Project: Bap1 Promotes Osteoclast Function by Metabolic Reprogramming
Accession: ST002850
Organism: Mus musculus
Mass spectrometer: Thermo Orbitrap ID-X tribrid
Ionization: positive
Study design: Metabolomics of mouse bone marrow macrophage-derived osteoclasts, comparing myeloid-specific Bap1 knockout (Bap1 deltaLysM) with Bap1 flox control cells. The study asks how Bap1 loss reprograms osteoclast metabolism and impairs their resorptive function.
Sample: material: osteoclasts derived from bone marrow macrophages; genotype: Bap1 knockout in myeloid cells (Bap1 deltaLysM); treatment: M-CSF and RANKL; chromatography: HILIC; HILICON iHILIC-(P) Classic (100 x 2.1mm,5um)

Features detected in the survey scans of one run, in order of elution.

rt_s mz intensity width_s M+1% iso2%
146 123.080 1.1e5 56 - -
146 390.088 6.6e4 17 - -
146 124.076 4.0e4 111 - -
146 111.092 2.5e4 9 - -
147 207.124 1.4e5 83 - -
147 173.480 1.2e5 17 - -
147 371.081 1.0e5 12 - -
147 266.139 9.6e4 12 - -
147 105.045 8.8e4 20 - -
147 268.127 8.3e4 10 - -
147 198.087 8.0e4 21 - -
147 194.085 6.9e4 26 - -
147 461.181 6.1e4 10 - -
147 116.143 5.7e4 52 - -
147 688.211 4.8e4 10 - -
147 198.149 4.7e4 56 - -
147 123.100 4.3e4 79 - -
147 214.144 3.6e4 108 - -
147 400.244 2.9e4 66 - -
147 202.078 2.1e3 23 - -
149 91.029 1.4e5 78 - -
149 272.097 9.1e4 12 - -
149 81.045 8.2e4 103 - -
149 330.026 6.7e4 17 - -
149 95.060 6.5e4 14 - -
149 450.055 6.4e4 16 - -
149 468.066 5.4e4 16 - -
149 215.139 5.1e4 19 - -
149 332.024 4.5e4 17 - -
149 122.071 3.8e4 113 - -
149 312.111 3.8e4 14 - -
149 114.091 3.7e4 12 - -
149 97.065 3.6e4 53 - -
149 382.243 3.4e4 14 - -
149 115.075 3.3e4 16 - -
149 725.138 3.0e4 17 - -
149 107.060 2.9e4 17 - -
151 294.100 1.0e5 12 - -
151 136.066 9.7e4 14 - -
151 166.097 6.8e4 110 - -
151 377.145 6.7e4 14 - -
151 336.202 2.5e4 64 - -
153 132.102 6.7e4 39 - -
153 293.104 4.2e4 12 - -
153 99.044 4.1e4 7 - -
153 234.077 3.9e4 32 - -
153 128.071 2.5e4 21 - -
153 109.076 2.5e4 23 - -
154 368.137 1.1e5 9 - -
154 102.128 1.0e5 84 - -
154 213.098 7.0e4 69 - -
154 104.107 5.5e4 7 - -
154 214.091 4.3e4 73 - -
156 137.082 3.5e4 27 - -
156 151.087 2.8e4 110 - -
156 733.558 2.6e4 9 - -
158 136.066 5.4e4 7 - -
158 115.063 5.2e4 11 - -
158 758.569 2.2e4 18 - -
158 174.112 2.1e4 16 - -
160 121.966 1.4e4 11 - -
161 88.112 3.9e4 53 - -
161 506.150 3.5e4 22 - -
161 225.135 1.8e4 33 - -
161 111.092 1.8e4 46 - -
161 122.081 1.7e4 49 - -
161 783.572 1.6e4 20 - -
161 143.082 1.4e4 44 - -
161 309.127 1.3e4 9 - -
161 146.081 9.8e3 46 - -
161 180.102 8.1e3 7 - -
163 750.543 1.8e4 27 - -
163 438.234 1.8e4 9 - -
163 125.090 1.8e4 25 - -
165 126.066 7.2e4 14 - -
165 366.152 3.6e4 9 - -
165 111.055 2.0e4 46 - -
165 190.107 1.6e4 20 - -
165 296.043 1.0e4 42 - -
165 129.066 8.6e3 42 - -
167 520.190 2.5e4 9 - -
167 146.118 2.3e4 13 - -
167 86.060 1.4e4 46 - -
167 206.154 1.2e4 9 - -
167 126.055 1.2e4 42 - -
167 378.249 1.1e4 16 - -
167 267.159 1.0e4 38 - -
167 366.249 1.0e4 18 - -
167 346.223 9.2e3 35 - -
167 177.127 7.6e3 33 - -
167 220.118 7.0e3 13 - -
167 153.066 7.0e3 15 - -
169 171.149 7.4e4 9 - -
169 166.072 1.9e4 18 - -
169 364.233 1.5e4 44 - -
169 314.092 1.3e4 11 - -
169 308.091 1.3e4 7 - -
169 142.086 1.2e4 15 - -
169 192.088 6.7e3 17 - -
169 332.207 6.7e3 16 - -
